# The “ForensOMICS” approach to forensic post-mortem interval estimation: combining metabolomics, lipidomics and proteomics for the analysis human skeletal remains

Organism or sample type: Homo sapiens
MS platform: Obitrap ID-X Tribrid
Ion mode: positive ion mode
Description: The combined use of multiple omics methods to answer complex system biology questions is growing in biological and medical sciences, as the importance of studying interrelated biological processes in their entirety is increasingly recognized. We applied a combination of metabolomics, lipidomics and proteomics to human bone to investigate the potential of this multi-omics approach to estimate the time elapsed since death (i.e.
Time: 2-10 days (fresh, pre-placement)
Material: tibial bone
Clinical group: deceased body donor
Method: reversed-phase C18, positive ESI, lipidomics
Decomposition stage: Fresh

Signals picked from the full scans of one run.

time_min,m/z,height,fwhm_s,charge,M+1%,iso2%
12.74,612.507,2.7e6,2,-,-,-
12.74,815.080,2.5e6,2,-,-,-
12.74,394.355,2.4e6,2,-,-,-
12.74,584.439,2.2e6,2,-,-,-
12.74,776.576,2.2e6,2,-,-,-
12.74,968.170,2.1e6,3,-,-,-
12.74,540.413,2.1e6,2,-,-,-
12.74,909.626,2.0e6,2,-,-,-
12.74,664.463,2.0e6,2,-,-,-
12.74,716.554,1.9e6,6,-,-,-
12.74,680.479,1.8e6,6,-,-,-
12.74,820.602,1.7e6,5,-,-,-
12.74,628.466,1.7e6,3,1,58,-
12.74,568.480,1.7e6,2,-,-,-
12.74,552.485,1.7e6,3,-,-,-
12.74,672.492,1.7e6,5,-,-,-
12.74,757.039,1.6e6,2,-,-,-
12.74,910.726,1.6e6,2,-,-,-
12.74,881.120,1.6e6,2,-,-,-
12.74,496.387,1.6e6,3,-,-,-
12.74,553.727,1.5e6,20,-,-,-
12.74,716.518,1.5e6,3,-,-,-
12.74,452.397,1.5e6,2,-,-,-
12.74,989.681,1.5e6,6,-,-,-
12.74,690.999,1.5e6,6,-,-,-
12.74,578.415,1.4e6,15,-,-,-
12.74,760.581,1.3e6,7,-,-,-
12.74,702.503,1.3e6,5,-,-,-
12.74,524.454,1.3e6,2,-,-,-
12.74,616.962,1.2e6,18,-,-,-
12.74,668.986,1.2e6,7,-,-,-
12.74,612.763,1.2e6,10,-,-,-
12.74,779.051,1.2e6,12,-,-,-
12.74,953.651,1.1e6,2,2,114,-
12.74,508.460,1.0e6,7,-,-,-
12.74,380.339,9.5e5,3,-,-,-
12.74,705.516,8.4e5,6,-,-,-
12.74,976.167,8.1e5,7,-,-,-
12.76,582.039,8.3e5,22,-,-,-
12.77,651.123,1.1e6,18,-,-,-
12.77,525.045,6.8e5,17,-,-,-
12.78,508.662,7.0e5,24,-,-,-
12.78,577.746,3.0e6,18,1,18,-
12.78,563.070,2.6e6,14,3,98,-
12.78,535.904,2.6e6,20,-,-,-
12.78,548.395,2.4e6,19,3,97,-
12.78,558.418,1.4e6,5,-,-,-
12.78,621.896,1.0e6,3,-,-,-
12.78,469.363,1.0e6,23,2,64,-
12.78,510.035,9.7e5,3,3,46,-
12.78,681.142,7.6e5,3,-,-,-
12.78,613.097,7.6e5,3,-,-,-
12.78,419.318,6.9e5,16,-,-,-
12.78,666.425,6.0e5,5,-,-,-
12.78,572.935,5.6e5,8,-,-,-
12.79,505.893,2.0e6,21,2,36,-
12.79,568.402,1.3e6,19,-,-,-
12.79,622.442,1.3e6,15,-,-,-
12.79,483.880,1.2e6,19,2,37,-
12.79,651.792,9.6e5,5,-,-,-
12.79,567.029,8.4e5,11,-,-,-
12.79,637.117,7.7e5,18,-,-,-
12.79,708.514,6.9e5,10,1,63,-
12.79,539.720,6.8e5,8,-,-,-
12.79,642.114,6.2e5,12,-,-,-
12.80,552.688,7.5e5,19,-,-,-
12.81,581.704,8.8e5,7,-,-,-
12.81,519.713,6.1e5,4,-,-,-
12.84,897.733,7.7e5,2,-,-,-
12.86,820.014,1.1e6,19,-,-,-
12.87,823.074,1.1e6,3,-,-,-
12.88,903.716,1.2e6,5,-,-,-
12.89,905.697,3.5e6,3,-,-,-
12.89,923.640,3.2e6,8,2,156,-
12.89,744.585,3.2e6,4,-,-,-
12.89,888.113,3.1e6,3,2,63,-
12.89,644.496,2.9e6,6,1,44,-
12.89,945.652,2.9e6,4,2,115,-
12.89,659.515,2.8e6,3,-,-,-
12.89,527.436,2.8e6,3,-,-,-
12.89,950.801,2.7e6,5,-,-,-
12.89,603.537,2.7e6,5,1,54,-
12.89,732.549,2.6e6,4,-,-,-
12.89,540.449,2.5e6,2,-,-,-
12.89,990.182,2.5e6,3,-,-,-
12.89,923.774,2.5e6,6,1,92,-
12.89,731.460,2.4e6,4,2,74,-
12.89,753.474,2.3e6,6,2,71,-
12.89,886.750,2.3e6,4,-,-,-
12.89,893.800,2.3e6,4,-,-,-
12.89,571.462,2.2e6,4,-,-,-
12.89,815.079,2.2e6,3,-,-,-
12.89,709.447,2.2e6,5,2,74,-
12.89,797.499,2.0e6,3,2,104,-
12.89,833.640,2.0e6,4,-,-,-
12.89,483.410,2.0e6,4,-,-,-
12.89,640.537,1.9e6,3,-,-,-
12.89,528.408,1.9e6,6,-,-,-
12.89,792.672,1.9e6,5,-,-,-
12.89,672.527,1.8e6,2,-,-,-
12.89,909.623,1.8e6,4,-,-,-
12.89,865.769,1.8e6,6,-,-,-
12.89,775.487,1.8e6,4,2,84,-
12.89,967.665,1.7e6,7,2,159,-
12.89,881.118,1.7e6,4,-,-,-
12.89,597.753,1.7e6,3,-,-,-
12.89,584.474,1.7e6,3,-,-,-
12.89,496.386,1.6e6,3,-,-,-
12.89,764.641,1.5e6,7,-,-,-
12.89,877.888,1.5e6,3,-,-,-
12.89,1011.694,1.4e6,5,-,-,-
12.89,628.501,1.4e6,6,-,-,-
12.89,557.446,1.4e6,4,-,-,-
12.89,452.396,1.3e6,8,-,-,-
12.89,540.412,1.3e6,6,-,-,-
12.89,643.910,1.3e6,6,-,-,-
12.89,664.461,1.2e6,8,-,-,-
12.89,552.485,1.2e6,5,-,-,-
12.89,944.758,1.2e6,5,-,-,-
12.89,685.567,1.2e6,6,-,-,-
12.89,894.739,1.2e6,6,-,-,-
12.89,767.661,1.1e6,6,-,-,-
12.89,841.525,1.1e6,17,2,128,-
12.89,953.652,1.1e6,5,-,-,-
12.89,975.661,1.1e6,4,-,-,-
12.89,989.681,1.1e6,9,-,-,-
12.89,928.763,1.0e6,5,-,-,-
12.89,836.733,9.7e5,6,-,-,-
12.89,771.556,8.6e5,3,-,-,-
12.89,958.807,8.5e5,6,-,-,-
12.89,907.702,7.6e5,4,-,-,-
12.89,863.541,7.2e5,4,-,-,-
12.89,421.354,7.1e5,3,-,-,-
12.89,567.363,7.0e5,24,-,-,-
12.89,689.526,6.6e5,4,-,-,-
12.89,371.229,5.9e5,14,-,-,-
12.90,824.771,3.6e6,6,1,43,-
12.90,577.521,3.1e6,5,1,32,-
12.90,933.861,1.9e6,10,-,-,-
12.90,870.515,1.3e6,3,-,-,-
12.90,819.511,1.0e6,4,1,73,-
12.90,919.853,9.0e5,6,-,-,-
12.90,958.881,6.2e5,13,-,-,-
12.90,602.946,5.7e5,5,-,-,-
12.91,916.796,3.9e6,8,-,-,-
12.91,905.764,3.2e6,5,-,-,-
12.91,873.775,3.2e6,5,-,-,-
12.91,820.740,3.0e6,7,-,-,-
12.91,862.750,2.9e6,5,-,-,-
12.91,860.734,1.7e6,6,-,-,-
12.91,859.105,1.4e6,6,-,-,-
12.91,931.636,1.3e6,8,2,115,-
12.91,854.737,1.2e6,6,-,-,-
12.91,919.742,6.3e5,6,-,-,-
12.91,570.423,5.8e5,7,-,-,-
12.92,950.748,1.1e6,8,-,-,-
12.92,975.761,1.0e6,8,1,68,-
12.92,897.733,9.8e5,7,-,-,-
12.93,869.517,1.1e6,4,-,-,-
12.93,881.816,6.7e5,7,-,-,-
12.95,910.626,6.3e5,4,-,-,-
12.95,656.455,5.7e5,4,3,68,-
12.96,847.759,3.4e6,8,-,-,-
12.96,911.733,2.4e6,3,1,41,-
12.96,898.786,2.2e6,6,-,-,-
12.96,937.750,1.6e6,7,-,-,-
12.96,910.792,1.0e6,8,-,-,-
12.96,596.714,6.8e5,2,-,-,-
12.97,957.870,7.5e5,14,-,-,-
12.98,923.747,6.1e5,6,-,-,-
13.01,911.733,4.0e6,3,-,-,-
13.01,946.772,3.9e6,2,1,57,-
13.01,790.591,3.9e6,2,-,-,-
13.01,937.749,3.8e6,4,1,78,-
13.01,808.668,3.8e6,3,1,46,-
13.01,744.585,3.6e6,2,1,55,-
13.01,782.652,3.6e6,3,1,61,-
13.01,700.559,3.5e6,2,1,31,-
13.01,818.725,3.4e6,5,1,57,-
13.01,540.449,3.3e6,2,-,-,-
13.01,640.538,3.3e6,2,-,-,-
13.01,853.730,3.2e6,4,1,64,-
13.01,727.028,3.2e6,2,-,-,-
13.01,866.100,3.2e6,2,-,-,-
13.01,893.801,3.2e6,2,-,-,-
13.01,964.781,3.1e6,2,1,60,-
13.01,939.766,3.1e6,3,1,64,-
13.01,771.054,3.1e6,3,-,-,-
13.01,844.741,3.1e6,3,-,-,-
13.01,584.475,3.0e6,2,-,-,-
13.01,902.741,3.0e6,2,1,81,-
13.01,732.549,3.0e6,2,1,29,-
13.01,945.653,3.0e6,2,2,106,-
13.01,852.728,3.0e6,6,-,-,-
13.01,424.365,2.9e6,2,-,-,-
13.01,863.753,2.8e6,3,-,-,-
13.01,876.727,2.8e6,4,1,84,-
13.01,776.575,2.8e6,2,-,-,-
13.01,888.113,2.7e6,2,2,79,-
13.01,764.642,2.7e6,2,-,-,-
